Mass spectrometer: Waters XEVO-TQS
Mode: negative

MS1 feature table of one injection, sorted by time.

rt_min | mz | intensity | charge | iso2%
0.22 | 236.809 | 2.0e6 | - | -
0.26 | 94.872 | 3.0e6 | - | -
0.26 | 236.617 | 3.0e6 | - | -
0.26 | 118.881 | 1.9e6 | - | -
0.26 | 398.515 | 1.8e6 | - | -
0.31 | 420.983 | 2.1e6 | - | -
0.35 | 156.655 | 3.9e6 | - | -
0.40 | 61.643 | 9.9e6 | - | -
0.40 | 61.579 | 8.0e6 | - | -
0.40 | 136.040 | 2.7e6 | - | -
0.44 | 62.091 | 1.0e7 | - | -
0.44 | 61.707 | 9.8e6 | - | -
0.44 | 61.515 | 8.0e6 | - | -
0.44 | 62.219 | 7.9e6 | - | -
0.44 | 158.768 | 3.2e6 | - | -
0.48 | 62.283 | 4.7e6 | - | -
0.48 | 171.956 | 4.5e6 | - | -
0.48 | 158.896 | 3.7e6 | - | -
0.48 | 146.923 | 3.6e6 | - | -
0.48 | 158.960 | 2.6e6 | - | -
0.48 | 158.832 | 2.5e6 | - | -
0.88 | 141.097 | 8.2e6 | - | -
0.92 | 150.893 | 1.0e7 | - | -
0.92 | 151.085 | 9.7e6 | - | -
0.92 | 151.021 | 9.0e6 | - | -
0.92 | 150.765 | 8.4e6 | - | -
1.10 | 140.969 | 9.5e6 | - | -
1.14 | 141.033 | 8.5e6 | - | -
1.14 | 150.573 | 5.8e6 | - | -
1.19 | 140.905 | 9.1e6 | - | -
1.19 | 140.841 | 8.4e6 | - | -
1.19 | 201.022 | 4.5e6 | - | -
1.23 | 59.338 | 8.7e6 | - | -
1.23 | 141.225 | 6.6e6 | - | -
1.23 | 200.829 | 4.1e6 | - | -
1.27 | 141.289 | 6.0e6 | - | -
1.32 | 510.345 | 8.3e6 | - | -
1.32 | 179.959 | 4.8e6 | - | -
1.32 | 179.767 | 3.0e6 | - | -
1.36 | 533.517 | 3.5e6 | - | -
1.41 | 510.089 | 8.6e6 | - | -
1.41 | 510.217 | 7.3e6 | - | -
1.41 | 510.409 | 7.0e6 | - | -
1.41 | 256.462 | 3.7e6 | - | -
1.41 | 531.725 | 3.2e6 | - | -
1.41 | 498.759 | 3.0e6 | - | -
1.45 | 565.394 | 1.0e7 | - | -
1.45 | 243.082 | 9.7e6 | - | -
1.45 | 485.444 | 9.4e6 | - | -
1.45 | 565.458 | 8.9e6 | - | -
1.45 | 565.522 | 8.6e6 | - | -
1.45 | 564.626 | 8.5e6 | - | -
1.45 | 485.508 | 7.7e6 | - | -
1.45 | 564.562 | 7.0e6 | - | -
1.45 | 485.572 | 6.8e6 | - | -
1.45 | 565.586 | 5.5e6 | - | -
1.45 | 180.087 | 3.5e6 | - | -
1.49 | 228.166 | 9.9e6 | - | -
1.49 | 141.161 | 8.7e6 | - | -
1.49 | 228.038 | 8.6e6 | - | -
1.49 | 228.294 | 8.3e6 | - | -
1.49 | 228.358 | 8.2e6 | - | -
1.49 | 227.846 | 7.8e6 | - | -
1.49 | 228.230 | 6.8e6 | - | -
1.49 | 228.102 | 6.5e6 | - | -
1.49 | 227.718 | 6.0e6 | - | -
1.49 | 227.654 | 4.5e6 | - | -
1.49 | 200.701 | 4.2e6 | - | -
1.49 | 227.526 | 3.6e6 | - | -
1.49 | 216.386 | 3.3e6 | - | -
1.49 | 549.903 | 3.1e6 | - | -
1.54 | 227.974 | 9.8e6 | - | -
1.54 | 140.777 | 9.5e6 | - | -
1.54 | 140.649 | 8.1e6 | - | -
1.54 | 228.422 | 5.3e6 | - | -
1.54 | 200.958 | 4.9e6 | - | -
1.54 | 256.014 | 4.4e6 | - | -
1.54 | 535.053 | 3.9e6 | - | -
1.54 | 531.981 | 3.7e6 | - | -
1.54 | 632.412 | 2.9e6 | - | -
1.54 | 201.214 | 2.8e6 | - | -
1.58 | 420.791 | 3.5e6 | - | -
1.58 | 150.445 | 2.5e6 | - | -
1.58 | 531.788 | 2.5e6 | - | -
1.58 | 288.087 | 2.3e6 | - | -
1.63 | 227.910 | 8.0e6 | - | -
1.63 | 227.782 | 6.0e6 | - | -
1.63 | 532.365 | 3.5e6 | - | -
1.67 | 140.713 | 7.2e6 | - | -
1.67 | 140.521 | 5.8e6 | - | -
1.67 | 534.669 | 5.0e6 | - | -
1.67 | 532.109 | 4.2e6 | - | -
1.67 | 532.237 | 4.1e6 | - | -
1.67 | 535.309 | 3.7e6 | - | -
1.67 | 498.503 | 3.3e6 | - | -
1.67 | 256.334 | 2.9e6 | - | -
1.67 | 283.798 | 1.9e6 | - | -
1.71 | 550.095 | 3.6e6 | - | -
1.71 | 531.917 | 2.9e6 | - | -
1.71 | 283.862 | 2.4e6 | - | -
1.76 | 151.341 | 4.7e6 | - | -
1.76 | 632.028 | 2.6e6 | - | -
1.80 | 533.773 | 9.1e6 | - | -
1.80 | 534.285 | 9.0e6 | - | -
1.80 | 534.605 | 4.8e6 | - | -
1.80 | 560.081 | 3.5e6 | - | -
1.80 | 421.176 | 3.3e6 | - | -
1.85 | 533.645 | 6.8e6 | - | -
1.85 | 536.845 | 6.1e6 | - | -
1.85 | 537.229 | 5.8e6 | - | -
1.85 | 537.165 | 5.7e6 | - | -
1.85 | 549.968 | 4.6e6 | - | -
1.85 | 537.101 | 4.1e6 | - | -
1.85 | 536.973 | 4.1e6 | - | -
1.85 | 537.037 | 4.0e6 | - | -
1.85 | 536.781 | 3.9e6 | - | -
1.85 | 534.733 | 3.8e6 | - | -
1.89 | 706.085 | 9.1e6 | - | -
1.89 | 481.219 | 7.4e6 | - | -
1.93 | 743.145 | 1.0e7 | - | -
1.93 | 134.951 | 1.0e7 | - | -
1.93 | 134.567 | 9.9e6 | - | -
1.93 | 742.633 | 9.9e6 | - | -
1.93 | 742.761 | 9.8e6 | - | -
1.93 | 742.825 | 9.6e6 | - | -
1.93 | 743.913 | 9.6e6 | - | -
1.93 | 743.849 | 9.5e6 | - | -
1.93 | 743.721 | 9.4e6 | - | -
1.93 | 743.209 | 9.3e6 | - | -
1.93 | 743.977 | 9.1e6 | - | -
1.93 | 742.889 | 9.0e6 | - | -
1.93 | 162.801 | 9.0e6 | - | -
1.93 | 744.489 | 8.9e6 | - | -
1.93 | 741.673 | 8.9e6 | - | -
1.93 | 743.657 | 8.5e6 | - | -
1.93 | 743.529 | 8.4e6 | - | -
1.93 | 743.081 | 8.2e6 | - | -
1.93 | 743.593 | 8.2e6 | - | -
1.93 | 743.465 | 8.1e6 | - | -
1.93 | 742.953 | 8.1e6 | - | -
1.93 | 744.553 | 7.8e6 | - | -
1.93 | 134.439 | 7.8e6 | - | -
1.93 | 466.049 | 7.7e6 | - | -
1.93 | 744.105 | 7.7e6 | - | -
1.93 | 743.017 | 7.6e6 | - | -
1.93 | 744.233 | 7.1e6 | - | -
1.93 | 466.241 | 6.9e6 | - | -
1.93 | 164.786 | 6.5e6 | - | -
1.93 | 744.041 | 6.3e6 | - | -
1.93 | 466.177 | 6.3e6 | - | -
1.93 | 744.425 | 6.3e6 | - | -
1.93 | 744.617 | 6.2e6 | - | -
1.93 | 744.745 | 5.6e6 | - | -
1.93 | 744.681 | 5.1e6 | - | -
1.93 | 465.985 | 4.6e6 | - | -
1.93 | 744.873 | 4.2e6 | - | -
1.93 | 745.385 | 4.2e6 | - | -
1.93 | 745.321 | 4.1e6 | - | -
1.93 | 197.180 | 4.1e6 | - | -
1.93 | 165.106 | 3.9e6 | - | -
1.93 | 256.206 | 3.4e6 | - | -
1.93 | 172.724 | 2.6e6 | - | -
1.98 | 454.654 | 9.0e6 | - | -
1.98 | 509.641 | 9.0e6 | - | -
1.98 | 135.143 | 8.6e6 | - | -
1.98 | 162.929 | 8.3e6 | - | -
1.98 | 134.503 | 7.9e6 | - | -
1.98 | 162.417 | 6.4e6 | - | -
1.98 | 509.577 | 6.2e6 | - | -
1.98 | 163.057 | 6.1e6 | - | -
1.98 | 164.914 | 5.7e6 | - | -
1.98 | 135.207 | 5.5e6 | - | -
1.98 | 208.064 | 4.7e6 | - | -
1.98 | 165.042 | 3.9e6 | - | -
1.98 | 137.128 | 3.8e6 | - | -
1.98 | 744.809 | 3.6e6 | - | -
1.98 | 170.484 | 3.3e6 | - | -
1.98 | 200.125 | 2.9e6 | - | -
2.02 | 162.545 | 8.2e6 | - | -
2.02 | 162.481 | 8.1e6 | - | -
2.02 | 162.353 | 7.4e6 | - | -
2.02 | 208.128 | 6.2e6 | - | -
2.02 | 170.676 | 5.5e6 | - | -
2.02 | 170.740 | 5.2e6 | - | -
2.02 | 207.680 | 4.9e6 | - | -
2.02 | 136.744 | 4.8e6 | - | -
2.02 | 168.819 | 3.8e6 | - | -
2.02 | 170.804 | 3.7e6 | - | -
2.02 | 137.064 | 3.0e6 | - | -
2.02 | 168.563 | 2.6e6 | - | -
2.06 | 160.688 | 1.0e7 | - | -
2.06 | 160.752 | 9.5e6 | - | -
2.06 | 160.880 | 9.3e6 | - | -
2.06 | 160.944 | 9.1e6 | - | -
2.06 | 160.496 | 8.8e6 | - | -
2.06 | 161.008 | 8.4e6 | - | -
2.06 | 161.072 | 7.4e6 | - | -
2.06 | 164.978 | 6.2e6 | - | -
2.06 | 160.432 | 6.1e6 | - | -
2.06 | 255.694 | 5.5e6 | - | -
2.06 | 161.136 | 5.3e6 | - | -
2.06 | 164.722 | 4.8e6 | - | -
2.06 | 164.465 | 4.7e6 | - | -
2.06 | 164.593 | 4.4e6 | - | -
2.06 | 170.996 | 3.1e6 | - | -
2.11 | 160.624 | 1.0e7 | - | -
2.11 | 160.368 | 9.2e6 | - | -
2.11 | 160.560 | 9.1e6 | - | -
2.11 | 164.850 | 6.7e6 | - | -
2.11 | 255.630 | 6.3e6 | - | -
2.11 | 257.743 | 5.6e6 | - | -
2.11 | 61.771 | 2.8e6 | - | -
2.11 | 164.337 | 2.7e6 | - | -
2.11 | 195.004 | 2.3e6 | - | -
2.15 | 255.950 | 7.6e6 | - | -
2.15 | 257.871 | 5.2e6 | - | -
2.15 | 256.014 | 4.6e6 | - | -
2.15 | 257.487 | 4.1e6 | - | -
2.15 | 257.551 | 4.1e6 | - | -
2.15 | 151.149 | 3.6e6 | - | -
2.15 | 430.009 | 3.1e6 | - | -
2.15 | 182.520 | 3.0e6 | - | -
2.20 | 160.816 | 8.7e6 | - | -
2.20 | 255.758 | 7.7e6 | - | -
2.20 | 155.694 | 5.8e6 | - | -
2.20 | 257.807 | 5.1e6 | - | -
2.20 | 155.823 | 4.7e6 | - | -
2.20 | 258.063 | 4.5e6 | - | -
2.20 | 256.142 | 4.5e6 | - | -
2.20 | 164.529 | 4.4e6 | - | -
2.20 | 136.552 | 4.2e6 | - | -
2.20 | 155.630 | 4.1e6 | - | -
2.20 | 156.015 | 3.8e6 | - | -
2.20 | 257.295 | 3.7e6 | - | -
2.20 | 209.728 | 3.2e6 | - | -
2.20 | 259.407 | 2.7e6 | - | -
2.20 | 157.935 | 2.5e6 | - | -
2.20 | 210.048 | 2.4e6 | - | -
2.20 | 182.968 | 2.3e6 | - | -
2.24 | 162.993 | 7.4e6 | - | -
2.24 | 182.776 | 3.9e6 | - | -
2.24 | 162.289 | 3.8e6 | - | -
2.24 | 257.359 | 3.4e6 | - | -
2.24 | 183.032 | 3.4e6 | - | -
2.24 | 257.231 | 3.2e6 | - | -
2.24 | 182.840 | 3.0e6 | - | -
2.24 | 183.096 | 2.9e6 | - | -
2.24 | 182.904 | 2.6e6 | - | -
2.24 | 209.664 | 2.5e6 | - | -
2.24 | 426.489 | 2.3e6 | - | -
2.24 | 165.170 | 2.2e6 | - | -
2.24 | 136.424 | 2.2e6 | - | -
2.24 | 183.160 | 2.2e6 | - | -
2.24 | 157.999 | 2.0e6 | - | -
2.24 | 156.847 | 1.7e6 | - | -
2.24 | 184.568 | 1.7e6 | - | -
2.28 | 162.737 | 9.4e6 | - | -
2.28 | 162.673 | 8.2e6 | - | -
2.28 | 155.951 | 4.0e6 | - | -
2.28 | 208.000 | 3.9e6 | - | -
2.28 | 61.835 | 3.5e6 | - | -
2.28 | 155.887 | 3.0e6 | - | -
2.28 | 156.079 | 2.6e6 | - | -
2.28 | 402.355 | 2.2e6 | - | -
2.28 | 135.847 | 2.2e6 | - | -
2.28 | 403.636 | 2.0e6 | - | -
2.28 | 430.201 | 1.9e6 | - | -
2.33 | 155.758 | 4.1e6 | - | -
2.33 | 425.849 | 2.9e6 | - | -
2.33 | 467.905 | 2.1e6 | - | -
2.33 | 209.024 | 1.6e6 | - | -
2.33 | 330.787 | 1.1e6 | - | -
2.37 | 208.192 | 4.0e6 | - | -
2.37 | 208.256 | 3.8e6 | - | -
2.37 | 208.320 | 3.6e6 | - | -
2.37 | 402.291 | 3.2e6 | - | -
2.37 | 258.767 | 3.0e6 | - | -
2.37 | 402.163 | 2.6e6 | - | -
2.37 | 401.843 | 2.2e6 | - | -
2.37 | 404.148 | 2.0e6 | - | -
2.37 | 93.144 | 1.0e6 | - | -
2.42 | 258.575 | 2.5e6 | - | -
2.42 | 401.715 | 2.0e6 | - | -
2.42 | 402.548 | 1.8e6 | - | -
2.46 | 402.227 | 2.5e6 | - | -
2.46 | 198.845 | 2.3e6 | - | -
2.46 | 258.895 | 2.0e6 | - | -
2.46 | 259.215 | 1.9e6 | - | -
2.46 | 403.764 | 1.8e6 | - | -
2.46 | 468.289 | 1.6e6 | - | -
2.46 | 403.572 | 1.2e6 | - | -
2.50 | 207.936 | 5.7e6 | - | -
2.50 | 468.033 | 3.9e6 | - | -
2.50 | 258.703 | 3.5e6 | - | -
2.50 | 258.831 | 3.2e6 | - | -
2.50 | 401.971 | 2.8e6 | - | -
2.50 | 429.881 | 2.5e6 | - | -
2.50 | 429.689 | 2.3e6 | - | -
2.50 | 402.099 | 2.1e6 | - | -
2.50 | 258.447 | 1.9e6 | - | -
2.50 | 259.151 | 1.7e6 | - | -
2.50 | 430.586 | 1.2e6 | - | -
2.55 | 402.035 | 2.5e6 | - | -
2.55 | 402.419 | 2.2e6 | - | -
2.55 | 430.457 | 1.9e6 | - | -
2.59 | 133.094 | 2.5e6 | - | -
2.64 | 162.673 | 9.3e6 | - | -
2.64 | 160.304 | 5.4e6 | - | -
2.64 | 258.127 | 4.2e6 | - | -
2.64 | 253.390 | 2.6e6 | - | -
2.64 | 259.983 | 2.5e6 | - | -
2.64 | 258.383 | 1.9e6 | - | -
2.64 | 426.233 | 1.4e6 | - | -
2.68 | 185.080 | 8.9e6 | - | -
2.68 | 160.816 | 8.7e6 | - | -
2.68 | 184.760 | 8.1e6 | - | -
2.68 | 184.696 | 7.9e6 | - | -
2.68 | 134.823 | 7.8e6 | - | -
2.68 | 160.688 | 7.8e6 | - | -
2.68 | 134.759 | 7.7e6 | - | -
2.68 | 134.695 | 7.5e6 | - | -
2.68 | 184.888 | 7.3e6 | - | -
2.68 | 185.144 | 7.3e6 | - | -
2.68 | 184.952 | 7.2e6 | - | -
2.68 | 134.567 | 7.1e6 | - | -
2.68 | 160.752 | 7.1e6 | - | -
2.68 | 210.561 | 6.3e6 | - | -
2.68 | 135.015 | 5.9e6 | - | -
2.68 | 155.951 | 5.5e6 | - | -
2.68 | 162.545 | 5.5e6 | - | -
2.68 | 163.121 | 5.4e6 | - | -
2.68 | 162.609 | 4.8e6 | - | -
2.68 | 161.072 | 4.5e6 | - | -
2.68 | 163.057 | 4.4e6 | - | -
2.68 | 170.548 | 3.9e6 | - | -
2.68 | 155.823 | 3.9e6 | - | -
2.68 | 153.966 | 3.8e6 | - | -
2.68 | 153.582 | 3.6e6 | - | -
2.68 | 198.205 | 3.6e6 | - | -
2.68 | 136.744 | 3.4e6 | - | -
2.68 | 153.902 | 3.4e6 | - | -
2.68 | 155.887 | 3.3e6 | - | -
2.68 | 154.030 | 3.2e6 | - | -
2.68 | 155.438 | 3.1e6 | - | -
2.68 | 155.566 | 3.1e6 | - | -
2.68 | 155.694 | 2.8e6 | - | -
2.68 | 201.406 | 2.8e6 | - | -
2.68 | 202.046 | 2.7e6 | - | -
2.68 | 172.532 | 2.6e6 | - | -
2.68 | 201.470 | 2.5e6 | - | -
2.68 | 158.832 | 2.2e6 | - | -
2.68 | 498.759 | 1.6e6 | - | -
2.68 | 137.192 | 1.5e6 | - | -
2.72 | 211.841 | 9.9e6 | - | -
2.72 | 199.613 | 9.4e6 | - | -
2.72 | 197.244 | 8.8e6 | - | -
2.72 | 212.033 | 8.7e6 | - | -
2.72 | 211.969 | 8.6e6 | - | -
2.72 | 210.369 | 8.1e6 | - | -
2.72 | 182.456 | 7.3e6 | - | -
2.72 | 211.073 | 7.2e6 | - | -
2.72 | 184.568 | 7.0e6 | - | -
2.72 | 211.009 | 6.9e6 | - | -
2.72 | 211.777 | 6.8e6 | - | -
2.72 | 210.817 | 6.7e6 | - | -
2.72 | 210.753 | 6.6e6 | - | -
2.72 | 478.147 | 6.4e6 | - | -
2.72 | 211.265 | 6.1e6 | - | -
2.72 | 211.713 | 6.0e6 | - | -
2.72 | 211.521 | 5.9e6 | - | -
2.72 | 199.293 | 5.5e6 | - | -
2.72 | 254.734 | 5.1e6 | - | -
2.72 | 211.585 | 4.9e6 | - | -
2.72 | 195.196 | 4.8e6 | - | -
2.72 | 172.916 | 3.8e6 | - | -
2.72 | 201.726 | 3.4e6 | - | -
2.72 | 201.662 | 3.3e6 | - | -
2.72 | 172.980 | 3.3e6 | - | -
2.72 | 174.645 | 3.0e6 | - | -
2.72 | 195.132 | 2.9e6 | - | -
2.72 | 153.518 | 2.7e6 | - | -
2.72 | 136.936 | 2.7e6 | - | -
2.72 | 179.831 | 2.3e6 | - | -
2.72 | 174.453 | 2.1e6 | - | -
2.72 | 185.977 | 2.1e6 | - | -
2.77 | 199.677 | 1.0e7 | - | -
2.77 | 199.421 | 9.8e6 | - | -
2.77 | 199.997 | 9.8e6 | - | -
2.77 | 196.092 | 8.8e6 | - | -
2.77 | 195.260 | 8.6e6 | - | -
2.77 | 198.141 | 8.5e6 | - | -
2.77 | 199.357 | 7.7e6 | - | -
2.77 | 179.382 | 7.0e6 | - | -
2.77 | 200.061 | 6.4e6 | - | -
2.77 | 196.156 | 5.9e6 | - | -
2.77 | 199.229 | 5.3e6 | - | -
2.77 | 209.280 | 5.0e6 | - | -
2.77 | 200.125 | 4.5e6 | - | -
2.77 | 197.180 | 4.5e6 | - | -
2.77 | 201.790 | 3.8e6 | - | -
